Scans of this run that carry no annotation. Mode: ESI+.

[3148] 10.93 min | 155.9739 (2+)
132.9581=999
150.9687=781
111.9842=343
70.9578=340
58.0653=327
72.9370=118
155.9740=92
129.9948=72
88.9683=58
173.9846=48
90.9476=40
113.9635=28
114.9474=25
83.0490=23
55.9345=17
168.9789=15

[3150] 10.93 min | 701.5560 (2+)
184.0730=999
86.0962=119
124.9996=52
60.0809=29
104.1068=16

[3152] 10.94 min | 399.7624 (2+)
256.0025=999
184.0732=412
434.1744=284
86.0963=246
264.2679=225
93.0698=175
57.0701=150
81.0698=141
104.1068=130
79.0541=129
67.0543=122
95.0854=107
370.2444=104
274.0130=104
71.0855=96
69.0699=86
107.0854=74
214.9399=74
121.1010=64
484.4870=60
83.0854=60
328.1923=57
109.1011=51
511.2590=50
452.1850=49
135.1167=46
85.1010=42
60.0810=42

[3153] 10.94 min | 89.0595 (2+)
87.0039=999
72.9370=343
90.9476=332
108.9582=246
75.4960=156
96.0092=126
77.9986=98
74.9975=92
99.9479=79
55.9346=62
89.0596=61
86.5055=51
84.5012=48
84.0028=34
71.9402=22
58.0290=19
66.4908=17
65.9923=12

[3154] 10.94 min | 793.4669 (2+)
264.2678=999
86.0963=768
716.3842=602
273.9685=423
291.9789=323
184.0730=246
104.1068=244
502.4973=107
460.1900=104
71.0729=78
256.0025=76
280.2626=73
232.9058=59
83.0854=48
67.0542=48
95.0854=47
81.0698=43
69.0698=42
93.0698=41
82.0650=37
680.4071=36
60.0809=34
79.0541=33
57.0701=31
97.1011=31
121.1010=31
484.4868=28
71.0855=25

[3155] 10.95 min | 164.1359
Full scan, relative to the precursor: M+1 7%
113.9635=999
131.9741=373
72.9370=241
90.9475=155
99.9479=55
117.9584=20
108.9581=17
55.9346=16
57.0701=10

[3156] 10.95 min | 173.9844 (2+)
131.9741=999
150.9687=764
149.9846=670
132.9581=533
173.9846=311
155.9740=311
111.9843=297
129.9948=232
149.9402=138
70.9578=137
90.9031=98
91.9034=78
150.9396=76
191.9951=73
131.9296=71
88.9682=52
150.9434=52
90.9475=49
72.9370=43
132.9290=40
113.9635=35
132.9334=31
108.9138=26
114.9477=24
148.0052=23
104.0528=22
168.9790=19
128.0526=19

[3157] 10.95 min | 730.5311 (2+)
184.0731=999
86.0963=773
104.1068=579
264.2679=577
361.9840=249
211.0326=205
256.0025=181
460.1902=143
280.2628=131
502.4976=117
60.0809=104
320.9214=90
432.2407=87
220.0379=85
69.0699=77
93.0698=73
81.0698=71
67.0543=66
95.0854=65
83.0854=65
79.0541=62
335.9685=62
71.0729=59
265.2714=54
124.9997=54
185.0765=52
57.0701=51
353.9790=48

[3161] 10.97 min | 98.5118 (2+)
87.0040=999
113.9636=814
131.9741=272
96.0092=240
72.9371=203
90.9476=99
77.9987=95
108.9581=78
57.0449=67
75.4959=27
86.5055=19
87.5057=16
143.1547=15
125.2991=15
132.8217=14
81.0446=14
186.9165=13
54.0340=13
184.8026=13
56.0496=13
82.7553=13
72.5179=12
100.6498=12
124.9101=12
61.8913=11
55.9346=11
50.4077=10
70.3600=10

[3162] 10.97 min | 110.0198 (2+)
87.0039=999
113.9636=290
77.9986=132
96.0092=124
131.9741=109
72.9370=33
87.5059=30
90.9476=23
66.4907=20
86.5056=17
68.9933=13
98.5119=11
75.4960=10

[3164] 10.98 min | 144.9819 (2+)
121.9660=999
62.9292=162
103.9554=47
144.9821=23
80.9394=18
126.9719=12

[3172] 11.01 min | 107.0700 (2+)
89.0596=999
63.0441=55
107.0701=41
91.0539=40
97.1885=32
77.6815=29
75.1027=28
67.3592=28
111.9267=27
84.1592=27
110.3264=27
79.0541=26
87.0497=24
63.6572=24
78.8257=24
67.6675=24
101.3459=24
51.9918=21
83.7326=21

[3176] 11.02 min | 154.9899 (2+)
113.9636=999
72.9371=567
131.9741=462
90.9476=377
149.9718=112
131.9613=99
108.9582=49
69.9610=12

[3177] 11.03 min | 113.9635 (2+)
72.9371=999
90.9476=649
113.9636=113
108.9582=76
131.9741=54
55.9346=15
100.9432=10

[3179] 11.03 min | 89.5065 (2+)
113.9636=999
87.0039=710
131.9741=351
72.9370=267
108.9582=186
96.0092=111
75.4960=109
77.9987=91
99.9479=64
55.9346=57
84.5012=44
74.9975=37
87.5059=22
66.4907=21
117.9585=16
114.9635=13
114.9676=13
71.9402=10

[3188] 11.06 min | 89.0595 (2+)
87.0039=999
72.9370=348
90.9476=318
108.9582=248
96.0092=143
75.4960=127
77.9986=119
74.9976=105
99.9479=84
55.9346=78
84.5012=56
89.0595=55
86.5056=41
84.0028=40
66.4908=31
71.9402=26
68.9933=20
72.0807=12
58.0289=12
65.9924=11

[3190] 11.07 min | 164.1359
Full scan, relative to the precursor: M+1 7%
113.9636=999
131.9741=366
72.9370=254
90.9476=160
99.9479=54
108.9581=20
57.0701=17
55.9346=15
58.0735=14
89.0596=12
117.9585=11

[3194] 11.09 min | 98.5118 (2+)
87.0040=999
113.9636=636
96.0092=216
131.9742=197
72.9371=158
77.9986=103
90.9476=78
57.0449=58
108.9582=32
75.4960=27
86.5054=18
81.0447=14
55.9347=14
82.7654=13
64.5669=13
84.5012=12
66.4907=12
103.9470=12
56.9424=12
160.3768=11
100.8502=11
74.9732=11
56.2410=11
68.9294=11
62.4762=10

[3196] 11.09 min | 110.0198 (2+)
87.0039=999
113.9635=266
96.0091=169
131.9741=113
77.9986=93
72.9370=30
87.5055=25
90.9475=21
86.5055=21
66.4907=20
75.4959=11

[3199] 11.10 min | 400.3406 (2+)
85.0282=999
60.0809=101
400.3409=53
144.1017=28
57.0701=17
341.2674=17
71.0855=14
95.0853=12
239.2363=12

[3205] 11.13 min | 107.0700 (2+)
89.0596=999
63.0442=73
79.0542=56
91.0541=44
82.1626=30
92.6091=29
90.6224=29
63.6281=26
76.9026=25
60.4213=23
58.4400=21

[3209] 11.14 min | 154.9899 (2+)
113.9636=999
72.9370=517
131.9741=506
90.9476=411
149.9718=119
131.9613=85
108.9581=64
69.9610=11
167.9826=11

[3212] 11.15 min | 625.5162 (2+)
95.0854=999
81.0698=908
67.0543=862
69.0699=813
91.0541=730
93.0698=628
83.0854=601
79.0541=543
55.0545=457
105.0698=457
119.0854=427
109.1011=388
121.1010=370
97.1011=363
57.0701=361
107.0854=306
133.1010=259
135.1166=233
71.0855=211
131.0854=175
117.0697=175
97.0647=150
85.1011=123
123.1166=117
339.2884=112
111.1167=110
147.1167=95
145.1011=93

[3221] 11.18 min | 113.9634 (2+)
72.9371=999
90.9476=748
113.9636=132
108.9582=117
131.9741=59
100.9432=17
91.0009=14
79.0541=13
55.9346=13
96.0805=11

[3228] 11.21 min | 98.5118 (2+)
87.0040=999
113.9636=673
131.9742=204
96.0092=198
72.9370=117
77.9987=108
108.9583=75
90.9476=66
57.0449=57
81.0446=21
159.1183=19
87.5057=18
84.5011=17
74.9974=17
132.9748=16
94.2965=15
109.1619=15
89.6949=15
83.7239=14
73.8006=14
88.4504=14
111.2552=14
96.1212=13
56.0498=13
104.1203=13
53.4900=13
52.1513=12
63.3900=12

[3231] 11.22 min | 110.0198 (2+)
87.0039=999
113.9636=274
96.0092=171
131.9741=113
77.9986=101
72.9371=34
87.5056=24
90.9476=23
66.4907=20
86.5055=18
68.9933=12

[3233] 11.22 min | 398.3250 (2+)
85.0283=999
60.0809=108
398.3255=48
144.1017=31
81.0698=17
83.0854=16
69.0699=14
121.1010=13
95.0854=12
97.1010=12
135.1165=11

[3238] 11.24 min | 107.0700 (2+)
89.0596=999
107.0702=51
91.0540=42
63.0441=42
66.0338=34
84.0098=31
68.7993=30
65.1468=29
83.0611=29
116.4944=29
70.8929=28
95.1535=27
63.7327=27
92.8664=26

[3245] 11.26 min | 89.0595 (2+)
87.0039=999
72.9370=370
90.9476=363
108.9582=260
77.9987=151
75.4960=136
96.0092=134
74.9975=104
99.9479=92
84.5012=77
55.9346=77
89.0595=57
84.0028=46
86.5055=35
66.4907=28
71.9401=21
58.0290=21
65.9923=15
98.5119=12
95.5107=12

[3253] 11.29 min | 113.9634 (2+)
72.9371=999
90.9476=759
113.9636=135
108.9582=112
131.9741=61
91.0010=17
55.9346=13
100.9434=11

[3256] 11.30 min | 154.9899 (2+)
113.9636=999
72.9371=488
131.9742=464
90.9476=404
149.9718=98
131.9613=87
108.9582=53
69.9610=14

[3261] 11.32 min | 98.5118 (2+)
87.0040=999
113.9636=669
131.9742=239
96.0092=156
72.9370=130
77.9985=93
108.9583=81
90.9477=72
57.0450=33
74.9976=30
75.4960=21
84.5014=17
175.2964=14
81.0448=14
55.9347=13
79.1104=13
68.9933=13
122.1673=13
124.8002=12
167.2047=12
124.6933=12
93.7285=12
57.9348=11
124.4954=11
68.5891=11
62.2792=10
65.7386=10

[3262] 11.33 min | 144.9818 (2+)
121.9661=999
62.9292=167
103.9554=42
144.9821=24
80.9394=18
126.9719=10

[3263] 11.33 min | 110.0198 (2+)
87.0040=999
113.9636=287
77.9987=143
96.0092=129
131.9742=116
72.9370=33
90.9476=24
87.5060=23
66.4907=21
86.5056=13
75.4960=12
98.5119=10
68.9933=10

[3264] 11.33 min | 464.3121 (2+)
292.2991=999
310.3096=319
95.0854=74
84.0807=71
81.0698=68
155.0102=67
390.2760=50
98.9840=46
69.0699=45
67.0543=37
83.0854=37
109.1011=34
70.0651=31
97.1011=28
142.0263=24
56.0498=23
58.0653=21
82.0650=19
55.0545=18
93.0697=14
62.0602=13
446.3020=13
123.1166=13
121.1011=12
184.0732=11
57.0701=11
111.1167=11

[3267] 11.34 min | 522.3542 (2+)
184.0731=999
86.0963=116
124.9997=47
60.0809=27
104.1068=20
242.2836=17
243.2872=16

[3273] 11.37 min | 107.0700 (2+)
89.0596=999
79.0542=50
63.0442=47
107.0699=32
112.6721=29
95.0047=29
75.2097=28
103.8161=26
53.7781=24
116.2651=23
76.5356=22
72.9280=22
73.9260=21
61.7318=19
50.3008=18

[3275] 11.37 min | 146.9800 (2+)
123.9643=999
64.9273=161
105.9536=39
146.9802=20
82.9375=19

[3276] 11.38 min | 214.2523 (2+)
214.2527=999
57.0701=254
149.9403=236
71.0855=191
131.9297=132
85.1011=105
90.9031=35
167.9509=15
108.9136=9
196.0775=8
172.9876=5
91.6238=5

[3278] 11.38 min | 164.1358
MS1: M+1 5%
113.9636=999
131.9742=413
72.9371=243
90.9476=174
99.9480=54
108.9582=27
58.0735=18
55.9346=18
57.0702=15
117.9585=15
90.0630=15
89.0596=11

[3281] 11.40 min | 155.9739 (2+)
132.9581=999
150.9687=771
111.9843=345
70.9578=342
58.0653=111
72.9371=101
155.9740=85
88.9683=80
129.9949=64
90.9476=50
173.9847=43
113.9636=28
114.9474=26
55.9346=16
168.9792=14

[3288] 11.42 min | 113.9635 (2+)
72.9371=999
90.9476=722
113.9636=131
108.9582=103
131.9742=58
91.0009=13
100.9432=10
55.9347=10

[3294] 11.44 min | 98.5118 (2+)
87.0040=999
113.9636=748
131.9742=178
77.9986=151
96.0092=148
72.9371=145
57.0449=74
75.4960=67
90.9476=66
108.9582=27
66.4908=22
55.9346=20
167.7079=17
130.4327=15
86.5056=15
101.0141=15
51.9471=14
87.5059=14
74.9975=13
50.3971=13
63.2349=12
63.2783=12
68.2919=12
64.2310=12
56.4918=11

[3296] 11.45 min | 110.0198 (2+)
87.0040=999
113.9636=279
77.9987=146
96.0092=133
131.9742=120
72.9370=37
87.5056=23
90.9476=23
66.4907=21
86.5055=15
68.9933=15
75.4960=12

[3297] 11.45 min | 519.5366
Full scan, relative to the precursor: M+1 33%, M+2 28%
242.2837=999
71.0855=36
57.0701=35
85.1011=25

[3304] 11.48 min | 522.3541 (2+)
184.0731=999
104.1068=687
86.0963=194
124.9997=64
60.0810=55
243.2872=26
339.2884=26
242.2838=25
504.3441=12
258.1094=11
71.0729=11

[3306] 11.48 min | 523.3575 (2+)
184.0731=999
104.1068=719
185.0765=228
86.0963=199
105.1102=151
124.9997=81
60.0809=65
87.0997=44
340.2916=25
243.2871=21
505.3474=18
71.0729=12

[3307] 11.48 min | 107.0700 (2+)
89.0596=999
79.0542=50
63.0442=41
107.0704=40
112.1168=35
105.0696=27
103.3969=26
51.3749=25
59.9422=25
70.4621=24
69.8977=22

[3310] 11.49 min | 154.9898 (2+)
113.9636=999
72.9371=517
131.9741=487
90.9476=434
149.9718=139
131.9613=88
108.9582=64
69.9610=17
167.9824=16
73.0759=13
67.0543=12

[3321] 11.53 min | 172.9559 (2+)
149.9403=999
131.9297=625
90.9031=528
108.9137=95
167.9508=51
126.9244=16
149.9715=12

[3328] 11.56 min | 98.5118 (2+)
87.0040=999
113.9636=721
131.9742=233
72.9371=143
96.0092=126
77.9987=100
90.9477=88
108.9582=34
87.5056=30
75.4960=22
196.0491=21
57.0449=20
193.5403=19
178.3559=19
155.7665=19
63.6954=18
114.5993=18
126.3672=17
100.6935=17
104.0106=17
64.3808=17
83.7893=16
57.9350=16
74.9711=15
74.7288=15
54.5069=14
64.6685=14
75.9185=13

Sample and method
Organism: Mus musculus
MS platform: Thermo Exactive Plus Orbitrap
Sample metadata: method: HILIC, positive mode; time: 9 h; material: bone marrow-derived macrophages; genotype: wild type; treatment: cystine starvation plus LPS; chromatography: HILIC; XBridge BEH Amide (150 x 2.1mm, 2.5um)
Dataset: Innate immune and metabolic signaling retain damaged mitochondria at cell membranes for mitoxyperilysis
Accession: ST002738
